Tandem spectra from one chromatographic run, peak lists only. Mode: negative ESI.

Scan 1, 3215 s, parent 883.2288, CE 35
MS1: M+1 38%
{"mz": [865.0818, 839.1957, 675.1981, 325.1931, 291.1017], "height": [5, 100, 6, 7, 21]}

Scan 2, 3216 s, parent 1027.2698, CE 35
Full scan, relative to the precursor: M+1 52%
{"mz": [983.2710, 981.9757, 967.3774, 965.6605, 965.0084, 940.5459, 926.4943, 863.5278, 847.4402, 846.7664, 841.1296, 761.2706, 719.6088, 718.9590, 701.2086, 667.3281, 662.1598, 634.7362, 597.0317, 563.2902, 545.4047, 469.0056], "height": [100, 5, 6, 12, 15, 12, 4, 7, 17, 8, 7, 11, 5, 15, 29, 6, 10, 7, 7, 18, 14, 8]}

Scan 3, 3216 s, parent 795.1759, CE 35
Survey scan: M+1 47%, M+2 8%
{"mz": [777.3411, 776.6844, 772.7890, 771.5997, 765.3570, 751.2643, 750.4999, 749.1810, 747.2614, 733.2943, 732.2902, 707.3429, 693.4511, 674.4666, 651.5285, 633.4077, 619.2828, 618.3109, 563.3453, 493.5543, 475.3727, 250.7332], "height": [11, 4, 4, 4, 5, 100, 17, 4, 4, 6, 4, 5, 11, 6, 24, 5, 9, 6, 4, 3, 5, 4]}

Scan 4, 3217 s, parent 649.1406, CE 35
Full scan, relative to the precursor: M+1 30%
{"mz": [631.2336, 630.2148, 607.1517, 606.2516, 605.1331, 589.2712, 588.2653, 587.4155, 473.3602, 355.0962, 313.1207, 298.1149], "height": [7, 9, 12, 12, 100, 15, 26, 6, 12, 4, 30, 3]}

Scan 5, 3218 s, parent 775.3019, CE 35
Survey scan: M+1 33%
{"mz": [731.2306], "height": [100]}

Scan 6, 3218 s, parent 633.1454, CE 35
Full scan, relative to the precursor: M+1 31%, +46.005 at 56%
{"mz": [615.3146, 614.2235, 601.1985, 597.0241, 596.2068, 591.0984, 590.4612, 589.2343, 588.0446, 586.4514, 573.3400, 572.4423, 571.3642, 570.1498, 555.1945, 545.1033, 507.3463, 493.0574, 470.3213, 469.1645, 451.7102, 439.2744], "height": [59, 65, 3, 9, 8, 9, 4, 100, 18, 12, 29, 13, 14, 12, 4, 5, 4, 3, 8, 18, 4, 9]}

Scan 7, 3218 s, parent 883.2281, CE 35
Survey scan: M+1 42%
{"mz": [839.2574, 838.5645, 675.1837, 325.1483, 291.2038], "height": [100, 17, 6, 12, 16]}

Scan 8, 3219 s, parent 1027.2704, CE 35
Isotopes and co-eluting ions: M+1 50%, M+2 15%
{"mz": [1009.5071, 1003.2244, 995.4131, 983.1874, 982.3083, 965.3044, 964.4001, 940.9443, 889.3599, 861.3743, 851.2874, 761.3351, 721.4695, 719.1121, 701.3168, 683.1229, 658.9021, 563.1911, 545.3239, 527.0717, 469.1770], "height": [4, 7, 7, 100, 5, 4, 5, 6, 3, 3, 5, 9, 3, 6, 15, 8, 4, 16, 24, 4, 32]}

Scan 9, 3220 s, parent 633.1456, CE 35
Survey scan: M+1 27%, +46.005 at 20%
{"mz": [615.3481, 614.1821, 611.1266, 597.3361, 594.5864, 591.2935, 590.4447, 589.3052, 588.7038, 587.5334, 586.4254, 584.1758, 573.3709, 572.2745, 571.3362, 570.3411, 507.2192, 469.2164, 440.3643, 439.4360, 438.4879, 408.1380], "height": [48, 65, 6, 4, 4, 10, 6, 100, 37, 4, 16, 6, 24, 9, 9, 12, 4, 18, 4, 10, 5, 5]}

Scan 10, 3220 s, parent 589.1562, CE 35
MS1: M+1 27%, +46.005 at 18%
{"mz": [547.0884, 295.1289, 253.0670], "height": [13, 18, 100]}

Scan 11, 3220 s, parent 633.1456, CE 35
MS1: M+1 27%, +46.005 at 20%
{"mz": [616.2759, 615.5773, 613.0930, 611.9819, 605.4742, 604.2259, 602.0912, 590.4446, 589.8377, 588.3785, 587.2744, 586.6439, 574.3065, 573.4544, 571.4415, 546.3167, 515.3890, 514.4447, 470.1250, 449.3389, 399.2234, 285.2128], "height": [100, 49, 16, 23, 24, 14, 13, 36, 21, 22, 32, 18, 25, 46, 16, 10, 13, 11, 24, 10, 13, 17]}

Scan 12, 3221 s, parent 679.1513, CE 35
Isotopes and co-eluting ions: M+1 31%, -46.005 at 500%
{"mz": [660.4637, 636.0860, 635.1166, 576.0945, 503.4402], "height": [4, 4, 100, 3, 3]}

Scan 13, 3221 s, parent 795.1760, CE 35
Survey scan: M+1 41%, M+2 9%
{"mz": [777.7409, 777.1011, 776.1877, 764.4177, 763.3279, 762.6925, 751.2520, 750.5689, 749.3858, 735.5242, 733.1232, 715.1064, 709.1275, 695.3849, 692.4522, 651.4028, 650.3406, 619.2300, 596.3566, 571.7980, 473.2146, 457.3582], "height": [8, 58, 21, 13, 21, 10, 100, 43, 8, 10, 12, 8, 14, 7, 12, 23, 10, 16, 9, 8, 8, 9]}

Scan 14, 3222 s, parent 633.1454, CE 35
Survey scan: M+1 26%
{"mz": [615.3106, 614.2062, 591.1946, 590.2197, 589.1949, 588.5089, 573.3235, 572.3596, 571.4195, 570.2759, 506.8889, 470.2554, 469.2545], "height": [17, 20, 4, 4, 100, 9, 8, 5, 3, 4, 4, 4, 6]}

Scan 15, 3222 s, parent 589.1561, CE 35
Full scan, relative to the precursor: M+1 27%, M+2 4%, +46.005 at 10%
{"mz": [547.0258, 457.1330, 295.0640, 253.0389], "height": [13, 4, 17, 100]}

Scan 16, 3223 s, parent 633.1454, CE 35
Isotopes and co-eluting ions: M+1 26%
{"mz": [616.3165, 615.2936, 613.3467, 602.1457, 597.2735, 592.3130, 591.5200, 590.2126, 587.0839, 574.2094, 573.2855, 572.3508, 571.5220, 546.3998, 508.2791, 502.4072, 471.5562, 470.2798, 469.1507, 427.2650, 391.2239, 361.1559], "height": [100, 39, 12, 21, 16, 8, 11, 51, 26, 17, 17, 19, 16, 12, 13, 10, 18, 19, 18, 9, 21, 12]}

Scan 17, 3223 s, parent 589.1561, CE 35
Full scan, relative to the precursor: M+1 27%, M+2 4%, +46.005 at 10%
{"mz": [548.1855, 547.1150, 457.0187, 296.0270, 295.0904, 254.0503, 253.0733], "height": [3, 10, 4, 3, 18, 17, 100]}

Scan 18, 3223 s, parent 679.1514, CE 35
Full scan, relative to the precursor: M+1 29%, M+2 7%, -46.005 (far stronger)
{"mz": [661.3785, 635.1912, 634.5676, 503.3455], "height": [4, 100, 15, 7]}

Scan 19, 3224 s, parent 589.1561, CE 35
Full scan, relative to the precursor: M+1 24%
{"mz": [547.0559, 457.1066, 295.1542, 253.0760], "height": [13, 4, 17, 100]}

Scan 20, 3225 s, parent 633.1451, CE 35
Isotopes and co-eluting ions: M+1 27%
{"mz": [619.4229, 616.2675, 615.3386, 613.2968, 611.4868, 604.2336, 598.2344, 592.1937, 589.4109, 586.9739, 574.2914, 573.6223, 572.1949, 571.4702, 564.2805, 559.3890, 547.3755, 546.3639, 528.9401, 523.5907, 470.8090, 469.3246], "height": [18, 100, 84, 12, 30, 14, 15, 13, 18, 39, 13, 65, 36, 13, 13, 12, 13, 61, 12, 14, 34, 16]}

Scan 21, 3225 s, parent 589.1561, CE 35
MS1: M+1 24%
{"mz": [547.1021, 457.0290, 295.1074, 254.0337, 253.0833], "height": [10, 5, 17, 16, 100]}

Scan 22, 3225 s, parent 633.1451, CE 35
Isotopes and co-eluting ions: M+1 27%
{"mz": [616.2833, 593.2410, 575.2464, 473.2141, 341.0645, 299.0591, 284.0694], "height": [4, 19, 14, 3, 6, 100, 31]}

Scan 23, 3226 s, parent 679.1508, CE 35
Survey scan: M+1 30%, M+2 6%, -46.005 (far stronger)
{"mz": [661.4475, 635.1296, 503.1107], "height": [3, 100, 8]}

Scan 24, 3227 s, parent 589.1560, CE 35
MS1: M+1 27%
{"mz": [548.2073, 547.1042, 457.0156, 296.0596, 295.0383, 254.0949, 253.0849], "height": [3, 11, 4, 3, 17, 17, 100]}

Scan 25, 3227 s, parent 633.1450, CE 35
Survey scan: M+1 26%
{"mz": [593.2321, 575.0260, 503.2087, 473.0648, 341.1245, 299.1693, 284.0515], "height": [21, 10, 4, 3, 5, 100, 25]}

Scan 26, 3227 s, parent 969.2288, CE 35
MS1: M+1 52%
{"mz": [951.3839, 950.5430, 946.8391, 920.9133, 905.6962, 892.9127, 880.7181, 875.2620, 863.4603, 849.9893, 806.4836, 805.2128, 724.3685, 640.4269, 597.3886, 588.9670, 563.4150, 551.0602, 511.8315, 394.2353, 367.1599, 290.9962], "height": [100, 93, 40, 22, 29, 26, 44, 19, 68, 23, 26, 36, 28, 21, 24, 19, 26, 19, 27, 33, 44, 31]}

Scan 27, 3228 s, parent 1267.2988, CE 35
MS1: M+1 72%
{"mz": [1250.4745, 1248.4338, 1235.1423, 1232.8190, 1231.1429, 1230.2408, 1217.2390, 1140.2510, 1133.2943, 1106.9957, 1083.2601, 1029.1367, 1006.0444, 905.1929, 780.2820, 762.8965, 701.7028, 683.6555, 682.9135, 637.3846, 631.6456, 545.4302], "height": [43, 46, 28, 21, 22, 29, 42, 35, 32, 74, 47, 25, 37, 30, 36, 41, 32, 34, 27, 36, 100, 23]}

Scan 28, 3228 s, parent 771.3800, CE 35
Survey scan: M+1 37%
{"mz": [727.3295], "height": [100]}

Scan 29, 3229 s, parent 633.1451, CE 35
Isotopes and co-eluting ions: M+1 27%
{"mz": [617.3441, 593.2493, 575.1522, 503.2255, 341.1249, 299.0952, 284.0460], "height": [3, 24, 12, 5, 5, 100, 26]}

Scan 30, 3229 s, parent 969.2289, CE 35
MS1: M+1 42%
{"mz": [951.4021, 950.5023, 925.2161, 924.4426, 880.9472, 852.7757, 830.2182, 807.5513, 805.1627, 792.7097, 631.3185, 613.2163, 606.0712, 595.5356, 592.6364, 589.4387, 565.2772, 543.3856, 501.3353, 499.5335, 451.3497, 400.0948], "height": [12, 30, 21, 34, 100, 27, 30, 28, 42, 11, 25, 11, 21, 17, 16, 35, 20, 11, 11, 18, 15, 26]}

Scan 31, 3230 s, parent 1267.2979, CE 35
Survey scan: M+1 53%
{"mz": [1248.9651, 1236.1451, 1223.0216, 1222.1233, 1205.2339, 1190.1895, 1186.9139, 1140.3956, 1131.5701, 1107.1257, 1103.7355, 931.2850, 909.4098, 841.2618, 836.2834, 796.3301, 762.5546, 626.9910, 617.1886, 599.6365, 597.0563, 577.2642], "height": [10, 12, 15, 34, 10, 8, 7, 27, 10, 100, 12, 12, 7, 21, 13, 21, 18, 44, 13, 8, 15, 18]}

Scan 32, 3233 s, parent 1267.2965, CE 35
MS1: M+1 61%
{"mz": [1251.5387, 1234.2443, 1231.2460, 1222.8271, 1218.4504, 1217.2719, 1131.2528, 1122.5236, 1107.0232, 1090.4106, 1055.5796, 905.4686, 873.4050, 843.9452, 751.2040, 743.3830, 701.3332, 683.6555, 631.3123, 564.3118, 442.9194, 441.5057], "height": [17, 24, 31, 60, 27, 30, 7, 12, 100, 11, 13, 9, 21, 33, 7, 11, 25, 9, 9, 14, 12, 9]}

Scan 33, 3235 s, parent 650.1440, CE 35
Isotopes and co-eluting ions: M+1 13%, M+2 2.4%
{"mz": [632.4468, 631.3066, 606.3001, 605.5226, 590.3188, 589.3303, 587.2443, 491.2076, 474.3956, 473.2999, 313.1098], "height": [11, 15, 4, 4, 4, 6, 6, 5, 35, 100, 4]}

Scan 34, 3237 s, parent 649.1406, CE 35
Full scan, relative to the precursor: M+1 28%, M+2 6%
{"mz": [632.1984, 631.3622, 606.3644, 605.5404, 590.4920, 589.3698, 587.3449, 474.3920, 473.3120, 456.3423, 455.3539], "height": [15, 13, 3, 6, 3, 6, 4, 34, 100, 4, 4]}

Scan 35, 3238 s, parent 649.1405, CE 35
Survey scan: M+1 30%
{"mz": [631.4214, 630.4245, 607.1879, 606.2186, 605.1044, 589.2687, 588.2092, 587.2640, 523.2349, 473.4014, 455.3425, 355.1553, 313.1929], "height": [19, 9, 5, 7, 100, 11, 13, 8, 4, 90, 3, 3, 16]}

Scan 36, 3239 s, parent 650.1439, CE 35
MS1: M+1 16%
{"mz": [632.3755, 631.3192, 606.2114, 605.4162, 590.4109, 589.3506, 587.3645, 474.4878, 473.3101, 314.2288, 313.2300], "height": [10, 25, 3, 4, 6, 8, 5, 28, 100, 3, 5]}

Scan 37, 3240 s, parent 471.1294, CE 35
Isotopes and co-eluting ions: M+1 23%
{"mz": [427.1617, 425.2734, 424.2870, 325.1240, 307.0864, 163.0766, 145.0327], "height": [74, 9, 4, 24, 100, 46, 5]}

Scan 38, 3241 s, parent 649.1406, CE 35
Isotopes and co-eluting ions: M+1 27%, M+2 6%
{"mz": [631.2598, 630.1316, 607.1985, 606.1639, 605.1262, 589.2473, 588.2526, 587.4340, 473.2721, 455.2888, 313.1267], "height": [17, 8, 5, 6, 100, 11, 9, 5, 53, 3, 14]}

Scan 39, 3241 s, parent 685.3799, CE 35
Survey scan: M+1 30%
{"mz": [523.2933, 477.3259], "height": [100, 11]}

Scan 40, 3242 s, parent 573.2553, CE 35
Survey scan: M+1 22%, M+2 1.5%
{"mz": [555.3561, 554.3224, 537.3073, 529.0676, 527.1281, 513.2333, 487.2413, 455.4100, 174.9821], "height": [17, 4, 13, 100, 6, 8, 4, 4, 3]}

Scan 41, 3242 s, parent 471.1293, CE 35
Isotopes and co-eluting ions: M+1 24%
{"mz": [427.2273, 425.3288, 325.1514, 307.1222, 221.0249, 163.0062, 144.9927], "height": [67, 8, 21, 100, 3, 40, 4]}

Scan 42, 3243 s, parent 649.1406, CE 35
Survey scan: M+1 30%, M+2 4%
{"mz": [631.3350, 630.2199, 626.3841, 613.2691, 607.2775, 606.4342, 605.3222, 604.6799, 589.2937, 588.1887, 587.3159, 473.4161, 313.2178], "height": [21, 13, 3, 3, 9, 7, 100, 23, 16, 15, 8, 40, 26]}

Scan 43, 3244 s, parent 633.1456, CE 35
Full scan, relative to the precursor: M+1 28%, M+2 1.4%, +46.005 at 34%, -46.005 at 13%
{"mz": [617.4996, 615.2067, 614.2418, 601.3278, 589.2382, 588.5768, 573.1125, 571.2642, 570.2602, 563.0577, 547.2203, 545.1985, 531.1064, 530.2339, 529.2381, 489.2716, 488.2487, 487.1803, 471.1542, 470.1772, 469.1406, 325.2366], "height": [4, 40, 30, 5, 100, 26, 8, 21, 18, 7, 5, 89, 9, 6, 5, 12, 11, 5, 23, 62, 27, 4]}

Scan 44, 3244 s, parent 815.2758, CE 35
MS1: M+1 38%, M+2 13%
{"mz": [771.1954, 651.2230, 633.3050, 615.2702, 591.2977, 587.3163, 573.1767, 563.1854, 549.1563, 545.2991, 507.1885, 489.0890, 487.1002, 343.1392, 283.1135, 241.2607], "height": [4, 6, 9, 3, 13, 19, 5, 5, 53, 7, 100, 3, 3, 15, 4, 3]}

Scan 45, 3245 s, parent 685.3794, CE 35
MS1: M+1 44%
{"mz": [667.2930, 523.4506, 522.4464, 477.4437], "height": [4, 100, 6, 12]}

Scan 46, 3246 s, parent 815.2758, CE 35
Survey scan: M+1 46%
{"mz": [651.2075, 633.2050, 591.2322, 587.2307, 573.2992, 563.2400, 549.1810, 545.2197, 507.2208, 343.2085, 283.2359], "height": [8, 6, 14, 14, 5, 4, 47, 5, 100, 14, 4]}

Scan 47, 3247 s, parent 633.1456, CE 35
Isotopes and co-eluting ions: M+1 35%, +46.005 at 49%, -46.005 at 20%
{"mz": [615.2734, 614.1436, 610.8251, 596.9692, 589.1736, 588.4998, 573.0797, 571.2050, 570.3160, 569.3561, 563.1363, 545.1423, 507.2200, 489.1608, 488.2450, 487.2134, 471.1219, 470.2719, 469.2338, 327.0657, 326.1022, 299.2357], "height": [50, 21, 14, 9, 100, 16, 6, 25, 8, 4, 5, 69, 4, 9, 7, 6, 39, 41, 24, 4, 4, 4]}

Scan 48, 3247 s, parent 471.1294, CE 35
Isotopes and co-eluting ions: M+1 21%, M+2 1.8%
{"mz": [453.2049, 452.2649, 427.2019, 325.0834, 307.0760, 221.1072, 163.0003, 145.0801], "height": [4, 6, 69, 17, 100, 5, 52, 4]}

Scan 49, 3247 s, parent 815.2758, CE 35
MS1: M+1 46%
{"mz": [798.2713, 652.2134, 651.2267, 634.2973, 633.3268, 616.1559, 592.3357, 591.1086, 588.2162, 587.0536, 574.3374, 573.2310, 550.1735, 549.1445, 545.3483, 508.2358, 507.1697, 490.1869, 489.1224, 344.2127, 343.0965, 283.1628], "height": [3, 8, 8, 5, 5, 3, 13, 15, 7, 11, 4, 3, 33, 46, 5, 70, 100, 3, 5, 6, 20, 4]}

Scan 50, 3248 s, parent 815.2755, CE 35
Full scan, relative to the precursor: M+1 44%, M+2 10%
{"mz": [651.1993, 633.2605, 615.2229, 591.2333, 587.2513, 573.1417, 549.1522, 545.1339, 507.1860, 489.2554, 343.1155, 283.1322], "height": [7, 6, 5, 20, 10, 5, 54, 6, 100, 3, 14, 4]}

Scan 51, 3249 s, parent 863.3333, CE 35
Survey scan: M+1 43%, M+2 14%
{"mz": [845.3340, 803.2398, 593.2993, 563.2337, 545.1729, 431.0798, 317.2564, 269.1481], "height": [48, 42, 18, 55, 100, 3, 6, 39]}

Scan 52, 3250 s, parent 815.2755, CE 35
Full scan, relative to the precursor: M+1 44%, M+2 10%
{"mz": [652.3592, 651.2891, 634.1284, 633.1293, 615.1928, 592.3337, 591.2222, 588.2381, 587.2208, 574.2380, 573.3117, 550.1557, 549.2444, 546.0655, 508.2135, 507.2398, 490.3235, 489.3747, 344.1364, 343.0797, 283.9504, 241.1461], "height": [6, 6, 8, 7, 5, 9, 16, 7, 8, 5, 4, 30, 44, 5, 61, 100, 4, 5, 6, 16, 3, 3]}

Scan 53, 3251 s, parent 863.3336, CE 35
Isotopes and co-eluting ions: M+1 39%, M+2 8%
{"mz": [845.3489, 803.2322, 593.3613, 563.2524, 545.1976, 317.1833, 269.1203], "height": [44, 36, 17, 53, 100, 6, 37]}

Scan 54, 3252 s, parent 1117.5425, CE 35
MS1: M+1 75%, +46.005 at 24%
{"mz": [955.4470, 937.4231, 523.4634], "height": [100, 6, 14]}

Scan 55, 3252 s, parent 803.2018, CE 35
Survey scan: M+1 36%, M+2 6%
{"mz": [785.4595, 761.3373, 759.1678, 659.4349, 605.2572, 587.2166, 563.0930, 545.2578, 473.0648], "height": [4, 3, 100, 14, 28, 36, 4, 4, 3]}

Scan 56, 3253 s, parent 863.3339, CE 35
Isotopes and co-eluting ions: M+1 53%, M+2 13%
{"mz": [845.3874, 844.7026, 803.2573, 593.3246, 563.1884, 545.2218, 317.2938, 269.0466], "height": [43, 4, 36, 15, 54, 100, 7, 39]}

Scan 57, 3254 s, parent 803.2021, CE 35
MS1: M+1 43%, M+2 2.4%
{"mz": [785.5770, 761.1451, 759.1633, 743.3624, 701.3307, 659.3464, 605.1567, 587.1937, 563.2532, 545.0495, 269.0558], "height": [5, 5, 100, 5, 3, 16, 27, 55, 7, 4, 4]}

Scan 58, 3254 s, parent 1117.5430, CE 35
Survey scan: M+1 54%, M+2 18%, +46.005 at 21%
{"mz": [955.4280, 937.4415, 523.4421], "height": [100, 5, 10]}

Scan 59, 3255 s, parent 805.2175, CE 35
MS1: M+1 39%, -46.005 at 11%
{"mz": [786.9149, 763.3251, 761.2311, 760.1950, 605.0735, 587.1396], "height": [4, 3, 100, 11, 4, 6]}

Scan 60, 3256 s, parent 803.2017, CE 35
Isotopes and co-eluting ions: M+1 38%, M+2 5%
{"mz": [785.2429, 771.2165, 759.2675, 743.2332, 729.1063, 701.4777, 659.4214, 627.4831, 605.1860, 587.1456, 563.2161, 547.2982, 545.0638], "height": [7, 3, 100, 3, 5, 9, 21, 5, 40, 99, 7, 6, 7]}

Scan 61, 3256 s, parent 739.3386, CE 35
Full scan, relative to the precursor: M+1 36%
{"mz": [695.3351], "height": [100]}

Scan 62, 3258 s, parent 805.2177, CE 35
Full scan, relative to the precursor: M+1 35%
{"mz": [761.1772], "height": [100]}

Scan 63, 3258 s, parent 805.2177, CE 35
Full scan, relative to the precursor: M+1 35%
{"mz": [788.2701, 787.3947, 762.2092, 761.4406, 587.2326], "height": [6, 5, 100, 21, 5]}

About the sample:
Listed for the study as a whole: Petroselinum crispum, blank sample
Acquired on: LTQ-FT (Thermo Fisher Scientific)
Sample: treatment: greenhouse grown; organism: Petroselinum crispum; tissue: shoot; cultivar: Paramount
Dataset: LC-MS analysis of parsley
Repository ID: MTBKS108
